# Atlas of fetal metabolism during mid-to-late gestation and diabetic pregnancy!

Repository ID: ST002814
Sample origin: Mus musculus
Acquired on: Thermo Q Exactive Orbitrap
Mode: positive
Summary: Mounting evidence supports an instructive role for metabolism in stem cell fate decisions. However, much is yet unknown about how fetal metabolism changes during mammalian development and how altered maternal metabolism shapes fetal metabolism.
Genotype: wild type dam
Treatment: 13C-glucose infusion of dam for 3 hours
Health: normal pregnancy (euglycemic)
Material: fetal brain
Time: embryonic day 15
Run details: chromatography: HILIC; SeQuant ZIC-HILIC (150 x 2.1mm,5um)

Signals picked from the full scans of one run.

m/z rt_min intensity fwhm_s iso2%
222.965 17.25 5.5e3 21 -
476.850 17.31 4.9e3 31 -
462.881 17.31 4.2e3 21 -
274.943 17.36 1.8e4 209 -
96.957 17.36 1.0e4 305 -
261.945 17.36 6.5e3 213 -
536.861 17.36 6.0e3 156 -
419.891 17.36 5.0e3 149 -
207.124 17.36 4.3e3 35 -
183.097 17.36 4.1e3 45 -
212.178 17.42 4.2e4 48 -
126.052 17.42 1.7e4 62 -
180.101 17.42 4.6e3 69 -
185.153 17.42 4.1e3 28 -
212.052 17.48 1.5e4 55 -
153.090 17.48 5.0e3 101 -
384.219 17.48 4.4e3 24 -
458.845 17.48 3.9e3 35 -
219.982 17.54 3.6e4 212 -
195.982 17.54 2.9e4 163 -
374.902 17.54 2.8e4 209 -
136.949 17.54 1.8e4 142 -
438.839 17.54 8.2e3 202 -
198.961 17.54 7.3e3 87 -
222.946 17.54 7.2e3 163 -
458.884 17.54 6.9e3 90 -
118.100 17.54 6.8e3 134 -
140.959 17.54 5.8e3 268 -
340.027 17.54 5.4e3 205 -
244.932 17.54 5.2e3 38 -
171.120 17.54 4.3e3 45 -
162.929 17.60 3.6e4 173 -
203.955 17.60 3.3e4 295 -
296.925 17.60 2.9e4 132 -
418.891 17.60 2.5e4 209 -
300.909 17.60 5.8e3 24 -
299.955 17.60 4.5e3 66 -
338.893 17.60 4.3e3 21 -
120.972 17.65 4.6e4 295 -
340.914 17.65 2.2e4 94 -
212.138 17.65 1.4e4 28 -
196.966 17.65 1.1e4 146 -
218.895 17.65 1.0e4 125 -
359.921 17.65 8.1e3 200 -
356.004 17.65 5.6e3 212 -
240.918 17.65 5.5e3 49 -
95.040 17.65 5.4e3 121 -
278.927 17.65 5.4e3 55 -
216.122 17.65 4.6e3 38 -
204.159 17.65 4.3e3 31 -
544.803 17.65 3.9e3 17 -
238.897 17.65 3.8e3 17 -
212.174 17.71 4.7e4 38 -
462.856 17.71 7.6e3 45 -
146.925 17.71 6.0e3 41 -
284.866 17.71 5.9e3 17 -
260.911 17.71 5.8e3 41 -
331.001 17.71 4.1e3 66 -
174.148 17.71 3.9e3 24 -
422.863 17.77 1.5e4 62 -
262.937 17.77 1.0e4 52 -
524.855 17.77 1.0e4 38 -
384.904 17.77 8.7e3 62 -
139.029 17.77 5.9e3 117 -
186.943 17.83 8.7e4 55 14
202.921 17.83 8.0e4 48 -
164.930 17.83 3.8e4 55 -
218.948 17.83 2.8e4 62 -
362.896 17.83 1.8e4 52 -
296.050 17.83 1.7e4 51 -
406.886 17.83 1.7e4 45 -
306.927 17.83 1.0e4 52 -
204.922 17.83 6.6e3 38 -
161.998 17.83 6.2e3 111 -
280.910 17.83 5.9e3 28 -
266.914 17.83 5.7e3 38 -
188.027 17.83 5.4e3 35 -
226.936 17.88 6.8e4 38 14
292.907 17.88 5.1e4 27 -
268.892 17.88 4.4e4 38 -
159.168 17.88 2.8e4 72 -
186.911 17.88 1.8e4 38 -
340.040 17.88 1.2e4 58 -
328.909 17.88 1.2e4 35 -
284.919 17.88 9.5e3 31 -
264.933 17.88 8.5e3 41 -
384.878 17.88 7.5e3 21 -
168.043 17.88 7.3e3 274 -
528.827 17.88 7.0e3 35 -
121.973 17.88 6.2e3 226 -
396.873 17.88 5.8e3 21 -
608.837 17.88 5.7e3 21 -
596.832 17.88 5.5e3 14 -
310.911 17.88 5.2e3 17 -
88.058 17.88 4.3e3 28 -
180.963 17.94 2.8e4 51 -
308.885 17.94 2.4e4 30 -
226.903 17.94 1.7e4 31 -
362.022 17.94 1.1e4 48 -
402.014 17.94 1.0e4 27 -
306.901 17.94 9.1e3 21 -
424.022 17.94 6.3e3 27 -
450.849 17.94 6.3e3 17 -
157.085 17.94 5.5e3 267 -
550.810 17.94 5.3e3 20 -
484.893 18.00 4.6e4 41 -
206.943 18.00 3.8e4 55 -
358.878 18.00 3.1e4 24 -
250.932 18.00 2.5e4 55 -
464.842 18.00 2.4e4 23 -
398.871 18.00 2.3e4 24 -
356.896 18.00 2.0e4 34 -
530.812 18.00 1.7e4 17 -
374.855 18.00 1.5e4 27 -
414.848 18.00 1.3e4 27 -
266.896 18.00 9.8e3 20 -
294.904 18.00 7.5e3 34 -
546.790 18.00 7.4e3 17 -
122.060 18.00 7.0e3 329 -
480.818 18.00 6.5e3 14 -
612.811 18.00 5.7e3 17 -
144.138 18.00 5.1e3 68 -
312.906 18.06 2.7e4 23 -
378.878 18.06 1.8e4 27 -
286.927 18.06 1.4e4 20 -
444.849 18.06 1.3e4 31 -
570.807 18.06 9.6e3 24 -
440.875 18.06 8.7e3 62 -
506.849 18.06 6.9e3 23 -
212.061 18.11 3.1e4 47 -
153.127 18.11 6.7e3 326 -
678.785 18.11 6.1e3 27 -
484.841 18.11 5.9e3 13 -
342.169 18.11 5.3e3 145 -
89.108 18.16 2.0e5 315 -
424.863 18.16 8.0e4 34 -
508.845 18.16 3.3e4 31 -
552.808 18.16 2.8e4 31 -
486.837 18.16 2.3e4 31 -
168.937 18.16 7.9e3 20 -
623.826 18.16 7.4e3 17 -
118.052 18.16 6.3e3 97 -
632.845 18.22 1.4e5 27 -
402.881 18.22 1.2e5 34 -
800.809 18.22 9.7e4 27 -
570.845 18.22 7.4e4 31 -
884.791 18.22 7.4e4 27 -
654.827 18.22 6.9e4 27 -
674.836 18.22 5.7e4 24 -
705.836 18.22 4.6e4 27 -
142.005 18.22 4.4e4 54 -
685.826 18.22 4.3e4 24 -
842.800 18.22 4.3e4 24 -
621.854 18.22 4.2e4 27 -
676.808 18.22 4.2e4 27 -
590.854 18.22 3.9e4 27 -
822.791 18.22 3.6e4 27 -
906.772 18.22 3.4e4 24 -
811.800 18.22 3.2e4 24 -
853.791 18.22 3.0e4 24 -
895.782 18.22 3.0e4 20 -
601.844 18.22 2.9e4 27 -
937.773 18.22 2.6e4 20 -
789.818 18.22 2.5e4 20 -
696.818 18.22 2.2e4 20 -
831.809 18.22 2.1e4 24 -
559.854 18.22 2.1e4 24 -
530.828 18.22 2.0e4 31 -
915.792 18.22 1.9e4 24 -
979.765 18.22 1.9e4 20 -
168.921 18.22 1.7e4 20 -
760.790 18.22 1.6e4 27 -
864.781 18.22 1.6e4 20 -
166.974 18.22 1.3e4 93 -
782.773 18.22 1.3e4 31 -
405.198 18.22 1.2e4 316 -
675.337 18.22 1.1e4 24 -
633.346 18.22 1.1e4 17 -
928.753 18.22 1.1e4 20 -
957.783 18.22 1.1e4 20 -
528.853 18.22 9.7e3 27 -
844.771 18.22 8.9e3 24 -
843.301 18.22 8.7e3 17 -
592.799 18.22 8.1e3 17 -
581.834 18.22 8.1e3 20 -
686.328 18.22 8.0e3 13 -
658.772 18.22 7.9e3 20 -
622.355 18.22 7.7e3 17 -
896.283 18.22 7.6e3 17 -
118.005 18.22 7.3e3 65 -
664.346 18.22 7.0e3 17 -
70.316 18.22 6.0e3 13 -
136.075 18.22 5.6e3 239 -
526.881 18.28 1.7e5 34 4
340.880 18.28 1.5e5 34 -
716.827 18.28 1.3e5 27 -
548.863 18.28 1.1e5 31 -
486.863 18.28 9.5e4 34 -
464.881 18.28 7.5e4 34 -
380.873 18.28 7.5e4 34 -
446.844 18.28 6.9e4 34 -
610.863 18.28 6.7e4 34 -
694.845 18.28 6.5e4 31 -
758.818 18.28 5.1e4 24 -
663.845 18.28 5.0e4 27 -
738.808 18.28 4.6e4 27 -
968.773 18.28 4.5e4 24 -
128.992 18.28 4.3e4 24 -
747.827 18.28 4.3e4 24 -
778.827 18.28 4.3e4 31 -
128.937 18.28 4.2e4 24 -
256.058 18.28 4.1e4 100 -
727.818 18.28 3.6e4 27 -
592.826 18.28 3.4e4 31 -
769.809 18.28 3.3e4 24 -
926.782 18.28 3.3e4 24 -
643.836 18.28 3.2e4 27 -
698.791 18.28 2.6e4 31 -
228.950 18.28 2.4e4 61 -
614.810 18.28 2.4e4 31 -
579.863 18.28 2.4e4 27 -
212.033 18.28 2.2e4 79 -
873.800 18.28 2.1e4 24 -
862.810 18.28 2.0e4 27 -
358.891 18.28 1.9e4 27 -
216.066 18.28 1.8e4 58 -
169.003 18.28 1.8e4 24 -
612.835 18.28 1.7e4 24 -
948.763 18.28 1.7e4 17 -
780.799 18.28 1.6e4 20 -
990.755 18.28 1.5e4 20 -
636.791 18.28 1.4e4 24 -
759.320 18.28 1.4e4 17 -
168.939 18.28 1.4e4 14 -
707.808 18.28 1.2e4 20 -
665.817 18.28 1.2e4 20 -
706.337 18.28 1.2e4 20 -
717.328 18.28 1.1e4 20 -
770.310 18.28 1.1e4 13 -
517.863 18.28 1.0e4 20 -
885.292 18.28 9.9e3 17 -
791.790 18.28 9.1e3 13 -
927.283 18.28 8.9e3 13 -
720.773 18.28 8.7e3 27 -
749.799 18.28 8.6e3 20 -
537.872 18.28 8.6e3 17 -
591.355 18.28 8.4e3 20 -
854.291 18.28 7.4e3 17 -
969.275 18.28 7.4e3 13 -
212.078 18.28 7.1e3 44 -
380.899 18.33 2.0e5 34 -
358.917 18.33 1.6e5 31 -
212.935 18.33 1.1e5 24 -
252.927 18.33 8.7e4 27 -
72.081 18.33 4.8e4 308 -
442.899 18.33 4.5e4 34 -
208.938 18.33 3.5e4 34 -
105.042 18.33 3.4e4 34 -
147.998 18.33 2.7e4 24 -
946.792 18.33 1.9e4 27 -
143.984 18.33 1.7e4 34 -
934.768 18.33 1.1e4 20 -
801.310 18.33 1.1e4 20 -
165.012 18.33 1.1e4 31 -
104.008 18.33 1.1e4 21 -
917.763 18.33 6.9e3 17 -
140.971 18.39 5.8e4 72 -
724.814 18.39 2.0e4 14 -
682.822 18.39 1.9e4 21 -
257.098 18.39 1.9e4 34 -
184.961 18.39 1.9e4 65 -
808.795 18.39 1.8e4 14 -
128.916 18.39 1.7e4 17 -
640.831 18.39 1.6e4 17 -
766.804 18.39 1.5e4 17 -
892.777 18.39 1.3e4 20 -
850.786 18.39 1.3e4 17 -
861.777 18.39 1.3e4 17 -
735.804 18.39 1.2e4 20 -
128.960 18.39 1.1e4 17 -
777.794 18.39 8.9e3 27 -
385.145 18.39 5.4e3 20 -
220.177 18.39 4.9e3 152 -
816.782 18.45 2.4e4 14 -
671.831 18.45 1.4e4 14 -
713.822 18.45 1.4e4 14 -
629.840 18.45 1.4e4 14 -
118.120 18.45 7.8e3 288 -
447.345 18.45 5.9e3 207 -
250.891 18.51 2.0e5 17 -
312.891 18.51 1.1e5 17 -
290.883 18.51 8.9e4 14 -
334.872 18.51 8.1e4 14 -
396.873 18.51 5.7e4 14 -
542.855 18.51 5.5e4 14 -
356.854 18.51 4.5e4 14 -
648.818 18.51 3.9e4 10 -
564.837 18.51 3.6e4 14 -
374.891 18.51 3.2e4 17 -
732.800 18.51 3.2e4 14 -
396.847 18.51 3.0e4 10 -
502.836 18.51 2.7e4 14 -
418.855 18.51 2.7e4 14 -
268.901 18.51 2.5e4 17 -
480.855 18.51 2.2e4 14 -
710.818 18.51 2.0e4 14 -
670.800 18.51 1.9e4 14 -
462.818 18.51 1.9e4 14 -
144.946 18.51 1.8e4 34 -
458.873 18.51 1.7e4 14 -
128.107 18.51 5.7e3 299 -
228.909 18.56 5.0e4 20 -
290.909 18.56 4.6e4 17 -
412.846 18.56 4.3e4 13 -
558.828 18.56 3.9e4 13 -
186.917 18.56 3.4e4 20 -
84.912 18.56 1.7e4 30 -
224.911 18.56 1.5e4 17 -
86.909 18.56 7.8e3 17 -
266.864 18.62 1.6e5 17 -
328.864 18.62 8.9e4 13 -
306.857 18.62 5.6e4 17 -
350.846 18.62 5.2e4 17 -
574.803 18.62 4.2e4 13 -
390.864 18.62 2.2e4 13 -
268.862 18.62 2.1e4 20 -
144.909 18.62 2.0e4 24 -
144.973 18.62 2.0e4 17 -
272.032 18.62 1.9e4 41 -
144.933 18.62 1.7e4 17 -
222.916 18.62 1.5e4 13 -
144.922 18.62 1.3e4 13 -
136.946 18.62 1.0e4 41 -
202.891 18.67 7.3e4 34 -
306.883 18.67 6.3e4 30 -
244.883 18.67 6.1e4 27 -
590.776 18.67 4.4e4 17 -
366.820 18.67 4.3e4 17 -
322.831 18.67 4.2e4 23 -
428.820 18.67 4.1e4 17 -
628.732 18.67 3.2e4 20 -
490.820 18.67 2.3e4 13 -
156.945 18.67 2.3e4 30 -
728.688 18.67 2.2e4 17 -
528.776 18.67 1.8e4 17 -
94.939 18.67 1.5e4 13 -
690.731 18.67 1.5e4 20 -
94.918 18.67 1.4e4 30 -
404.776 18.67 1.3e4 27 -
228.006 18.67 9.8e3 24 -
308.881 18.67 9.5e3 23 -
122.945 18.73 1.9e5 37 -
344.838 18.73 1.0e5 27 -
80.954 18.73 5.9e4 37 -
160.878 18.73 4.0e4 34 -
406.839 18.73 3.3e4 27 -
544.751 18.73 3.1e4 30 -
346.836 18.73 2.2e4 30 -
94.925 18.73 1.7e4 20 -
124.943 18.73 1.5e4 34 -
246.881 18.73 1.1e4 20 -
78.948 18.73 8.6e3 30 -
244.924 18.73 8.2e3 17 -
444.794 18.78 6.1e4 27 -
382.794 18.78 5.2e4 27 -
284.836 18.78 4.6e4 30 -
160.924 18.78 4.3e4 27 -
338.805 18.78 3.9e4 30 -
644.706 18.78 3.9e4 30 -
506.795 18.78 3.1e4 30 -
164.897 18.78 2.4e4 27 -
608.748 18.78 2.3e4 30 -
646.704 18.78 2.0e4 27 -
446.792 18.78 1.9e4 27 -
340.803 18.78 1.3e4 34 -
784.614 18.78 7.1e3 27 -
322.857 18.84 2.3e5 27 -
282.838 18.84 2.1e5 30 -
218.865 18.84 1.6e5 24 -
460.768 18.84 1.2e5 27 -
79.990 18.84 1.1e5 27 -
422.812 18.84 9.7e4 27 -
398.768 18.84 7.5e4 27 -
277.094 18.84 7.3e4 82 12
198.922 18.84 6.4e4 58 -
606.750 18.84 6.2e4 30 -
354.778 18.84 5.4e4 27 -
324.854 18.84 5.1e4 24 -
94.905 18.84 5.1e4 20 -
94.940 18.84 4.7e4 17 -
560.724 18.84 4.5e4 31 -
94.954 18.84 3.2e4 17 -
706.706 18.84 2.5e4 27 -
98.926 18.84 2.4e4 31 -
94.932 18.84 2.3e4 24 -
598.679 18.84 1.8e4 27 -
842.611 18.84 1.8e4 24 -
746.661 18.84 1.7e4 38 -
89.069 18.84 1.6e4 37 -
882.572 18.84 1.5e4 27 -
